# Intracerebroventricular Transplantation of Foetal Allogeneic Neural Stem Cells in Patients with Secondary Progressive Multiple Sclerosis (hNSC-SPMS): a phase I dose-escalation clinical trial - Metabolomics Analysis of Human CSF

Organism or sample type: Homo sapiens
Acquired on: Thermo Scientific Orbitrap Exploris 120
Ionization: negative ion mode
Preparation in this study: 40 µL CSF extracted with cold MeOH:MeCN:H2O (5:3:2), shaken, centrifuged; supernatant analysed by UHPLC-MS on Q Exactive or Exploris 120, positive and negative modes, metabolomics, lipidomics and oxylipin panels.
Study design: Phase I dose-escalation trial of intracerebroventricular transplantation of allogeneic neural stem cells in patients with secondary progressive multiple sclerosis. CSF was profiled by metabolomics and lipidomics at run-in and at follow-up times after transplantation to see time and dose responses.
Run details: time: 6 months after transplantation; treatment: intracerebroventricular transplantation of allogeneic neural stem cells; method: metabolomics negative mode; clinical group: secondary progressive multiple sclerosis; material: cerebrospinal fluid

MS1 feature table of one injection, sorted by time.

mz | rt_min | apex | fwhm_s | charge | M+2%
797.1456 | 3.01 | 7.7e4 | 1 | - | -
857.0929 | 3.02 | 4.5e5 | 2 | 1 | 84
379.2620 | 3.02 | 4.2e5 | 1 | 1 | 42
869.1639 | 3.02 | 1.1e5 | 6 | - | -
806.1063 | 3.02 | 7.4e4 | 3 | - | -
171.8316 | 3.02 | 6.7e4 | 2 | - | -
585.5284 | 3.02 | 6.4e4 | 2 | - | -
194.9059 | 3.03 | 1.2e5 | 12 | - | -
567.0878 | 3.04 | 4.1e5 | 1 | - | -
725.1262 | 3.04 | 2.7e5 | 1 | - | -
437.0249 | 3.04 | 2.0e5 | 2 | - | -
732.1342 | 3.04 | 1.9e5 | 2 | 1 | -
453.0370 | 3.04 | 1.3e5 | 2 | - | -
696.1493 | 3.04 | 1.2e5 | 2 | - | -
728.0763 | 3.04 | 1.2e5 | 1 | - | -
80.0016 | 3.04 | 8.6e4 | 8 | - | -
160.9114 | 3.04 | 7.9e4 | 2 | - | -
509.0644 | 3.04 | 8.4e5 | 2 | 1 | 18
126.9647 | 3.04 | 7.3e5 | 18 | - | -
671.1540 | 3.04 | 6.2e5 | 1 | 1 | 47
603.0858 | 3.04 | 4.6e5 | 2 | 1 | 50
539.0932 | 3.04 | 4.4e5 | 2 | 1 | 33
599.0599 | 3.04 | 3.4e5 | 1 | 1 | 30
579.0416 | 3.04 | 2.1e5 | 2 | - | -
655.0684 | 3.04 | 1.2e5 | 4 | - | -
805.0659 | 3.04 | 9.3e4 | 2 | - | -
886.1103 | 3.04 | 8.3e4 | 4 | 1 | -
713.1105 | 3.04 | 8.0e4 | 2 | - | -
121.0156 | 3.04 | 7.6e4 | 5 | - | -
597.0812 | 3.05 | 1.2e6 | 3 | 1 | -
723.1077 | 3.05 | 8.7e5 | 3 | - | -
725.1049 | 3.05 | 5.4e5 | 3 | 1 | 31
304.9643 | 3.05 | 3.6e5 | 2 | - | -
750.1268 | 3.05 | 2.6e5 | 3 | 1 | -
745.1176 | 3.05 | 2.0e5 | 2 | 1 | 53
160.9373 | 3.05 | 9.1e4 | 5 | - | -
701.1642 | 3.05 | 8.8e4 | 2 | - | -
825.1141 | 3.05 | 7.2e4 | 3 | - | -
134.0347 | 3.05 | 9.1e4 | 2 | - | -
168.9894 | 3.05 | 7.8e4 | 9 | - | -
93.0206 | 3.05 | 1.5e5 | 5 | - | -
789.1445 | 3.06 | 8.2e5 | 3 | 1 | 43
821.1165 | 3.06 | 5.0e5 | 2 | 1 | 53
134.8661 | 3.06 | 4.9e5 | 23 | - | -
136.8632 | 3.06 | 4.0e5 | 10 | - | -
838.1610 | 3.06 | 2.8e5 | 3 | 1 | 62
661.1252 | 3.06 | 2.7e5 | 1 | 1 | 84
298.0466 | 3.06 | 2.0e5 | 2 | - | -
918.0602 | 3.06 | 1.2e5 | 1 | - | -
759.1706 | 3.06 | 1.1e5 | 3 | - | -
248.5817 | 3.06 | 1.1e5 | 2 | - | -
299.0809 | 3.06 | 1.0e5 | 2 | - | -
786.1440 | 3.06 | 8.9e4 | 1 | - | -
825.1420 | 3.06 | 8.5e4 | 1 | - | -
171.8314 | 3.06 | 8.5e4 | 5 | - | -
893.1010 | 3.06 | 7.8e4 | 2 | 1 | -
806.1344 | 3.06 | 1.1e6 | 2 | 1 | 47
811.1424 | 3.06 | 1.0e6 | 2 | 1 | 86
669.1206 | 3.06 | 7.8e5 | 3 | 1 | -
795.1473 | 3.06 | 4.8e5 | 2 | 1 | 76
707.0765 | 3.06 | 3.5e5 | 2 | 1 | 61
579.0701 | 3.06 | 2.9e5 | 3 | - | -
881.0824 | 3.06 | 1.9e5 | 2 | 1 | 83
822.1661 | 3.06 | 1.3e5 | 2 | 1 | 56
869.1646 | 3.06 | 1.2e5 | 2 | - | -
919.0586 | 3.06 | 1.2e5 | 1 | 1 | -
734.0954 | 3.06 | 1.2e5 | 2 | - | -
775.1650 | 3.06 | 8.7e4 | 2 | - | -
291.2001 | 3.06 | 8.1e4 | 8 | - | -
776.1659 | 3.06 | 8.0e4 | 2 | - | -
349.0551 | 3.06 | 7.1e4 | 10 | - | -
133.9918 | 3.06 | 6.5e4 | 11 | - | -
112.9992 | 3.07 | 6.6e4 | 8 | - | -
582.0497 | 3.07 | 6.5e4 | 1 | - | -
599.0785 | 3.07 | 3.4e5 | 3 | 1 | -
728.1032 | 3.07 | 6.9e4 | 2 | - | -
724.1079 | 3.08 | 4.2e5 | 3 | - | -
431.0325 | 3.08 | 1.7e5 | 3 | 1 | -
752.1246 | 3.08 | 1.1e5 | 3 | - | -
425.0710 | 3.08 | 9.9e4 | 10 | - | -
315.0819 | 3.08 | 6.4e4 | 8 | - | -
116.9724 | 3.08 | 2.6e5 | 5 | - | -
329.2883 | 3.08 | 8.3e4 | 10 | - | -
201.9575 | 3.08 | 7.6e4 | 11 | - | -
155.0018 | 3.09 | 5.8e5 | 11 | - | -
93.0206 | 3.09 | 1.3e5 | 2 | - | -
702.5967 | 3.09 | 9.9e4 | 5 | - | -
316.0747 | 3.09 | 7.6e4 | 5 | - | -
523.0622 | 3.09 | 1.8e5 | 1 | 1 | -
611.3291 | 3.09 | 7.2e4 | 4 | - | -
65.0145 | 3.09 | 9.2e5 | 1 | - | -
299.0988 | 3.09 | 3.2e5 | 6 | - | -
127.0013 | 3.09 | 1.4e5 | 5 | - | -
611.3834 | 3.09 | 1.3e5 | 4 | - | -
372.2941 | 3.09 | 1.2e5 | 1 | - | -
516.3911 | 3.09 | 8.0e4 | 4 | - | -
163.0400 | 3.09 | 7.9e4 | 5 | - | -
155.8742 | 3.09 | 7.6e4 | 2 | - | -
474.3879 | 3.09 | 6.7e4 | 5 | - | -
449.2946 | 3.10 | 1.4e5 | 4 | - | -
149.0608 | 3.10 | 1.1e5 | 4 | - | -
160.9374 | 3.10 | 9.5e4 | 2 | - | -
857.0931 | 3.10 | 1.3e6 | 2 | 1 | 105
821.1167 | 3.10 | 5.8e5 | 2 | 1 | 58
242.1761 | 3.10 | 4.8e5 | 1 | - | -
884.1120 | 3.10 | 2.8e5 | 2 | 1 | 64
412.3434 | 3.10 | 2.5e5 | 2 | - | -
157.1234 | 3.10 | 2.0e5 | 2 | - | -
804.1066 | 3.10 | 1.9e5 | 2 | - | -
745.1177 | 3.10 | 1.8e5 | 2 | 1 | 41
805.1046 | 3.10 | 1.6e5 | 2 | 1 | -
781.0939 | 3.10 | 9.9e4 | 2 | - | -
783.0921 | 3.10 | 9.3e4 | 1 | - | -
222.1248 | 3.10 | 8.0e4 | 5 | - | -
171.1027 | 3.10 | 6.9e4 | 10 | - | -
940.0531 | 3.10 | 6.3e4 | 1 | 1 | -
385.1181 | 3.11 | 4.3e5 | 2 | - | -
445.1392 | 3.11 | 4.2e5 | 2 | 1 | 19
371.0659 | 3.11 | 3.2e5 | 2 | 1 | -
388.2987 | 3.11 | 2.4e5 | 2 | - | -
473.3850 | 3.11 | 1.9e5 | 4 | - | -
505.1058 | 3.11 | 1.3e5 | 2 | - | -
93.0206 | 3.11 | 1.2e5 | 2 | - | -
526.1088 | 3.11 | 9.4e4 | 8 | - | -
463.0958 | 3.11 | 9.2e4 | 2 | - | -
240.0772 | 3.11 | 8.8e4 | 5 | - | -
377.2902 | 3.11 | 8.6e4 | 5 | - | -
421.0948 | 3.11 | 8.5e4 | 1 | - | -
166.0405 | 3.11 | 4.2e5 | 4 | - | -
180.0336 | 3.11 | 1.4e5 | 14 | - | -
505.0516 | 3.11 | 1.1e5 | 5 | 1 | -
465.3073 | 3.11 | 1.1e5 | 4 | - | -
387.1148 | 3.11 | 9.6e4 | 2 | - | -
389.0767 | 3.11 | 8.5e4 | 4 | - | -
365.0881 | 3.11 | 7.4e4 | 4 | - | -
445.0848 | 3.12 | 1.0e6 | 2 | 1 | 19
299.0265 | 3.12 | 8.2e5 | 2 | - | -
391.3060 | 3.12 | 7.5e5 | 11 | - | -
511.3585 | 3.12 | 6.9e5 | 12 | 1 | -
225.0251 | 3.12 | 4.9e5 | 4 | - | -
374.0439 | 3.12 | 4.3e5 | 2 | 1 | -
68.9958 | 3.12 | 3.6e5 | 23 | - | -
375.0420 | 3.12 | 2.8e5 | 2 | - | -
533.3519 | 3.12 | 2.8e5 | 5 | 1 | -
701.5941 | 3.12 | 2.2e5 | 5 | - | -
536.3809 | 3.12 | 2.1e5 | 10 | - | -
593.3731 | 3.12 | 2.0e5 | 5 | - | -
300.0257 | 3.12 | 1.6e5 | 2 | - | -
241.0390 | 3.12 | 1.4e5 | 2 | - | -
871.1440 | 3.12 | 1.1e5 | 3 | 1 | -
240.0810 | 3.12 | 9.9e4 | 3 | - | -
366.2223 | 3.12 | 9.6e4 | 3 | - | -
301.0233 | 3.12 | 9.1e4 | 2 | - | -
179.0350 | 3.12 | 8.5e4 | 8 | - | -
357.0138 | 3.12 | 7.8e4 | 3 | - | -
306.2011 | 3.12 | 7.1e4 | 4 | - | -
647.1273 | 3.12 | 6.6e4 | 5 | - | -
534.4093 | 3.12 | 5.2e5 | 5 | 1 | -
551.1299 | 3.12 | 5.0e5 | 1 | 1 | 27
491.3590 | 3.12 | 4.0e5 | 1 | 1 | -
467.3145 | 3.12 | 3.2e5 | 2 | 1 | 30
521.1008 | 3.12 | 2.4e5 | 1 | 1 | -
419.1515 | 3.12 | 1.9e5 | 10 | - | -
389.0402 | 3.12 | 1.9e5 | 1 | - | -
447.0640 | 3.12 | 1.9e5 | 4 | 1 | -
519.1033 | 3.12 | 1.9e5 | 1 | - | -
481.0616 | 3.12 | 1.1e5 | 2 | - | -
103.0401 | 3.12 | 1.0e5 | 9 | - | -
767.0429 | 3.12 | 8.1e4 | 1 | - | -
100.9336 | 3.12 | 6.4e4 | 11 | - | -
614.1254 | 3.13 | 6.2e5 | 1 | 1 | 30
126.9050 | 3.13 | 5.3e5 | 19 | - | -
135.8948 | 3.13 | 1.9e5 | 11 | - | -
599.5259 | 3.13 | 1.3e5 | 2 | - | -
874.1424 | 3.13 | 7.5e4 | 1 | 1 | -
171.1391 | 3.13 | 7.1e4 | 5 | - | -
110.9758 | 3.13 | 6.8e4 | 11 | - | -
687.5783 | 3.13 | 9.5e4 | 2 | 1 | -
799.0687 | 3.13 | 6.9e4 | 2 | - | -
118.9269 | 3.14 | 1.1e6 | 22 | - | -
631.0784 | 3.14 | 9.2e5 | 2 | 1 | 55
595.1019 | 3.14 | 7.2e5 | 2 | 1 | 27
135.9710 | 3.14 | 1.6e5 | 12 | - | -
395.1507 | 3.14 | 1.2e5 | 2 | - | -
873.1425 | 3.14 | 8.4e4 | 3 | - | -
337.2362 | 3.14 | 8.6e5 | 3 | 1 | -
729.6256 | 3.14 | 8.1e5 | 2 | 1 | 11
275.0544 | 3.14 | 7.6e5 | 9 | 1 | 38
495.3180 | 3.14 | 4.6e5 | 2 | 1 | -
313.1916 | 3.14 | 3.8e5 | 2 | 1 | 32
658.0972 | 3.14 | 2.1e5 | 2 | 1 | 23
343.1710 | 3.14 | 2.1e5 | 8 | - | -
561.4378 | 3.14 | 2.0e5 | 2 | 1 | -
161.9136 | 3.14 | 1.8e5 | 14 | - | -
441.2630 | 3.14 | 1.6e5 | 9 | - | -
323.2204 | 3.14 | 1.5e5 | 2 | - | -
721.1282 | 3.14 | 1.4e5 | 2 | - | -
663.5059 | 3.14 | 1.1e5 | 2 | - | -
723.1258 | 3.14 | 9.8e4 | 4 | - | -
897.8132 | 3.14 | 8.0e4 | 2 | - | -
126.9359 | 3.14 | 7.4e4 | 7 | - | -
279.1636 | 3.14 | 7.1e4 | 14 | - | -
171.8319 | 3.14 | 7.0e4 | 6 | - | -
867.1865 | 3.14 | 6.6e4 | 8 | - | -
590.3384 | 3.14 | 6.6e4 | 5 | - | -
511.4732 | 3.14 | 9.0e5 | 1 | 1 | -
533.4552 | 3.14 | 6.4e5 | 2 | 1 | -
417.3406 | 3.14 | 5.6e5 | 7 | 1 | -
717.3563 | 3.14 | 1.4e5 | 2 | - | -
613.5598 | 3.14 | 1.2e5 | 2 | 1 | -
291.2096 | 3.14 | 1.2e5 | 2 | - | -
301.2385 | 3.14 | 1.2e5 | 2 | - | -
807.6027 | 3.14 | 1.2e5 | 2 | 1 | -
130.9573 | 3.14 | 7.5e4 | 10 | - | -
276.0538 | 3.14 | 7.2e4 | 5 | - | -
355.1581 | 3.14 | 7.1e4 | 1 | - | -
789.5926 | 3.15 | 9.8e4 | 2 | 1 | -
340.2105 | 3.15 | 8.5e4 | 2 | - | -
421.1484 | 3.15 | 8.3e4 | 10 | - | -
485.2711 | 3.15 | 8.1e4 | 8 | - | -
882.0835 | 3.15 | 7.7e4 | 2 | 1 | -
919.0575 | 3.15 | 6.7e4 | 2 | - | -
927.3399 | 3.15 | 3.4e5 | 2 | 1 | 61
791.3749 | 3.15 | 2.1e5 | 1 | 1 | 34
311.2957 | 3.15 | 2.1e5 | 3 | - | -
917.0601 | 3.15 | 8.5e4 | 2 | - | -
734.0956 | 3.16 | 1.1e6 | 2 | 1 | 46
731.1208 | 3.16 | 9.4e5 | 2 | 1 | 50
789.0357 | 3.16 | 4.8e5 | 2 | 1 | 58
717.1051 | 3.16 | 1.7e5 | 1 | 1 | 50
157.1234 | 3.17 | 1.9e5 | 2 | - | -
393.2960 | 3.17 | 1.1e5 | 9 | - | -
893.1561 | 3.17 | 7.1e5 | 3 | 1 | -
365.2185 | 3.17 | 6.7e5 | 5 | - | -
221.1215 | 3.17 | 6.2e5 | 11 | - | -
341.1740 | 3.17 | 5.1e5 | 9 | 1 | -
242.1762 | 3.17 | 4.5e5 | 1 | 1 | -
956.1512 | 3.17 | 1.5e5 | 3 | - | -
351.2029 | 3.17 | 8.8e4 | 5 | - | -
163.0398 | 3.17 | 8.5e4 | 2 | - | -
953.1225 | 3.17 | 8.4e4 | 3 | 1 | 84
266.1512 | 3.17 | 7.3e4 | 3 | - | -
113.9890 | 3.17 | 6.8e4 | 10 | - | -
929.1328 | 3.18 | 6.4e5 | 3 | 1 | 92
575.1052 | 3.18 | 4.1e5 | 4 | 1 | -
581.1404 | 3.18 | 2.5e5 | 5 | 1 | -
896.1545 | 3.18 | 2.3e5 | 3 | 1 | 23
957.1516 | 3.18 | 1.5e5 | 2 | 1 | 60
425.1854 | 3.18 | 1.2e5 | 5 | - | -
340.2034 | 3.18 | 9.9e4 | 5 | - | -
669.2984 | 3.18 | 7.7e4 | 13 | - | -
534.3545 | 3.18 | 7.0e4 | 7 | - | -
595.1561 | 3.18 | 1.4e6 | 4 | 1 | 27
445.0848 | 3.18 | 1.2e6 | 4 | 1 | 20
598.1307 | 3.18 | 4.0e5 | 4 | 1 | 33
241.2173 | 3.18 | 8.4e4 | 11 | - | -
578.1407 | 3.18 | 8.1e4 | 3 | - | -
143.9915 | 3.18 | 8.2e4 | 5 | - | -
805.1587 | 3.18 | 6.5e4 | 3 | - | -
611.5441 | 3.19 | 5.0e5 | 2 | 1 | -
305.1974 | 3.19 | 4.5e5 | 5 | 1 | -
595.1017 | 3.19 | 2.4e5 | 2 | 1 | -
363.2518 | 3.19 | 2.1e5 | 2 | - | -
337.3114 | 3.19 | 1.4e5 | 2 | 1 | -
339.2071 | 3.19 | 9.9e4 | 2 | - | -
214.8593 | 3.19 | 6.3e4 | 4 | - | -
745.1184 | 3.19 | 3.8e5 | 2 | 1 | 40
377.2365 | 3.19 | 2.9e5 | 2 | 1 | -
781.0948 | 3.19 | 2.7e5 | 1 | 1 | 64
784.0923 | 3.19 | 1.5e5 | 2 | 1 | -
655.0689 | 3.19 | 1.4e5 | 1 | 1 | 43
755.6409 | 3.19 | 8.5e4 | 2 | - | -
521.3336 | 3.19 | 8.1e4 | 2 | - | -
808.1141 | 3.19 | 7.8e4 | 2 | 1 | -
756.6434 | 3.19 | 6.7e4 | 1 | - | -
669.1207 | 3.20 | 1.0e5 | 1 | - | -
817.1578 | 3.20 | 6.8e4 | 4 | 1 | 68
581.0497 | 3.20 | 6.6e4 | 7 | - | -
176.8842 | 3.20 | 6.5e4 | 6 | - | -
373.0452 | 3.21 | 7.7e5 | 4 | - | -
655.1231 | 3.21 | 3.5e5 | 2 | 1 | 40
631.0784 | 3.21 | 6.4e5 | 2 | 1 | 66
89.0244 | 3.21 | 3.0e5 | 6 | - | -
821.1167 | 3.21 | 2.0e5 | 2 | - | -
190.8847 | 3.21 | 7.4e4 | 8 | - | -
153.8686 | 3.21 | 7.2e4 | 4 | - | -
857.0931 | 3.22 | 3.6e5 | 2 | 1 | 90
658.1391 | 3.22 | 1.4e5 | 3 | 1 | -
871.1443 | 3.22 | 8.1e4 | 4 | - | -
301.0234 | 3.22 | 6.6e4 | 4 | - | -
160.9375 | 3.22 | 1.0e5 | 9 | - | -
685.1154 | 3.23 | 2.5e5 | 2 | 1 | 40
293.1793 | 3.23 | 1.2e5 | 14 | - | -
588.3422 | 3.23 | 2.3e5 | 2 | - | -
614.5447 | 3.23 | 2.0e5 | 2 | - | -
326.1878 | 3.23 | 1.8e5 | 26 | - | -
653.4590 | 3.23 | 1.7e5 | 2 | - | -
172.9580 | 3.23 | 1.2e5 | 3 | - | -
477.2890 | 3.23 | 1.0e5 | 2 | - | -
614.3582 | 3.23 | 9.3e4 | 7 | - | -
291.2001 | 3.23 | 6.5e4 | 1 | - | -
639.5571 | 3.23 | 3.6e5 | 2 | 1 | -
569.3286 | 3.23 | 2.1e5 | 1 | - | -
641.5731 | 3.23 | 1.4e5 | 2 | - | -
701.1646 | 3.23 | 9.1e4 | 3 | - | -
590.3385 | 3.23 | 7.9e4 | 2 | - | -
655.4570 | 3.23 | 6.5e4 | 3 | - | -
400.3069 | 3.24 | 1.1e6 | 2 | 1 | -
715.6094 | 3.24 | 1.4e5 | 1 | - | -
571.3257 | 3.24 | 9.8e4 | 4 | - | -
284.2677 | 3.24 | 8.2e4 | 7 | - | -
377.0038 | 3.24 | 8.6e5 | 2 | 1 | 13
509.0645 | 3.24 | 5.0e5 | 2 | 1 | 19
613.5413 | 3.24 | 4.2e5 | 2 | - | -
657.1384 | 3.24 | 2.6e5 | 3 | - | -
717.1048 | 3.24 | 2.2e5 | 2 | 1 | -
567.0883 | 3.24 | 1.5e5 | 2 | 1 | -
304.9643 | 3.24 | 1.4e5 | 2 | - | -
445.2391 | 3.24 | 1.1e5 | 3 | - | -
746.1374 | 3.24 | 9.7e4 | 2 | - | -
597.0818 | 3.24 | 8.6e4 | 2 | - | -
755.5263 | 3.24 | 7.5e4 | 2 | - | -
437.0247 | 3.24 | 7.2e4 | 2 | - | -
731.0665 | 3.25 | 9.8e5 | 2 | 1 | 46
587.3394 | 3.25 | 6.4e5 | 2 | - | -
729.0689 | 3.25 | 6.1e5 | 2 | 1 | -
677.5496 | 3.25 | 4.9e5 | 2 | 1 | 33
789.0353 | 3.25 | 4.1e5 | 2 | 1 | 59
443.2421 | 3.25 | 2.9e5 | 3 | - | -
731.1206 | 3.25 | 2.8e5 | 2 | 1 | 27
589.3357 | 3.25 | 2.6e5 | 3 | - | -
539.0936 | 3.25 | 2.0e5 | 2 | 1 | -
822.1166 | 3.25 | 2.0e5 | 1 | - | -
93.0207 | 3.25 | 1.7e5 | 8 | - | -
725.1250 | 3.25 | 1.2e5 | 1 | - | -
453.0374 | 3.25 | 7.3e4 | 2 | - | -
464.1133 | 3.25 | 6.9e4 | 2 | - | -
670.1210 | 3.25 | 1.6e5 | 2 | - | -
599.0605 | 3.25 | 1.2e5 | 2 | 1 | -
599.1315 | 3.25 | 8.1e4 | 2 | - | -
603.0861 | 3.25 | 8.1e4 | 3 | - | -
705.0972 | 3.25 | 7.1e4 | 1 | - | -
269.2487 | 3.25 | 7.1e4 | 6 | - | -
309.1743 | 3.26 | 9.8e4 | 13 | - | -
256.8463 | 3.27 | 1.7e5 | 2 | - | -
217.8539 | 3.27 | 1.4e5 | 3 | - | -
744.1943 | 3.27 | 6.9e4 | 2 | - | -
216.8538 | 3.27 | 4.6e5 | 6 | - | -
655.1417 | 3.27 | 4.2e5 | 4 | 1 | -
366.2684 | 3.27 | 2.7e5 | 4 | - | -
639.1280 | 3.27 | 2.5e5 | 4 | - | -
135.8948 | 3.27 | 1.9e5 | 5 | - | -
371.1204 | 3.27 | 7.4e4 | 2 | - | -
136.8632 | 3.27 | 3.6e5 | 12 | - | -
857.0931 | 3.28 | 5.9e5 | 1 | 1 | 91
78.9189 | 3.28 | 5.5e5 | 26 | - | -
801.1081 | 3.28 | 2.9e5 | 3 | - | -
92.0211 | 3.28 | 2.3e5 | 3 | - | -
823.1154 | 3.28 | 1.3e5 | 1 | - | -
112.9551 | 3.28 | 9.3e4 | 2 | - | -
80.9169 | 3.28 | 5.5e5 | 15 | - | -
802.1092 | 3.28 | 2.6e5 | 2 | - | -
743.1934 | 3.28 | 1.7e5 | 2 | - | -
765.1751 | 3.28 | 1.4e5 | 1 | - | -
641.1247 | 3.28 | 1.1e5 | 2 | - | -
160.9115 | 3.28 | 9.6e4 | 1 | - | -
804.1066 | 3.29 | 5.2e5 | 3 | 1 | 56
897.1525 | 3.29 | 3.8e5 | 2 | - | -
99.9257 | 3.29 | 1.7e5 | 19 | - | -
66.0098 | 3.29 | 1.1e5 | 4 | - | -
875.1454 | 3.29 | 7.4e4 | 2 | - | -
74.9907 | 3.29 | 8.8e5 | 1 | - | -
158.8709 | 3.29 | 1.5e5 | 1 | - | -
132.8679 | 3.30 | 1.3e6 | 5 | - | -
957.1517 | 3.30 | 4.5e5 | 3 | 1 | -
169.8338 | 3.30 | 2.9e5 | 1 | - | -
316.0574 | 3.30 | 2.3e5 | 2 | - | -
935.1274 | 3.30 | 2.2e5 | 3 | - | -
151.0063 | 3.30 | 2.2e5 | 2 | - | -
593.3733 | 3.30 | 2.2e5 | 7 | - | -
317.0549 | 3.30 | 2.1e5 | 2 | - | -
737.1419 | 3.30 | 1.5e5 | 2 | - | -
876.1471 | 3.30 | 1.4e5 | 2 | - | -
127.8974 | 3.30 | 1.3e5 | 1 | - | -
636.1282 | 3.30 | 1.2e5 | 2 | - | -
118.9269 | 3.30 | 1.3e6 | 3 | - | -
387.0973 | 3.30 | 8.8e5 | 2 | 1 | 22
797.1451 | 3.30 | 4.8e5 | 2 | 1 | 35
119.9470 | 3.30 | 3.5e5 | 2 | - | -
635.0743 | 3.30 | 2.2e5 | 3 | - | -
94.9251 | 3.30 | 2.1e5 | 6 | - | -
146.9660 | 3.30 | 1.2e5 | 2 | - | -
803.1059 | 3.31 | 7.1e5 | 3 | - | -
150.0092 | 3.31 | 6.1e5 | 2 | - | -
92.9280 | 3.31 | 3.4e5 | 5 | - | -
467.2867 | 3.31 | 3.2e5 | 2 | - | -
419.1516 | 3.31 | 2.8e5 | 3 | - | -
301.0409 | 3.31 | 2.3e5 | 1 | - | -
173.0252 | 3.31 | 2.2e5 | 1 | - | -
226.0616 | 3.31 | 1.9e5 | 2 | - | -
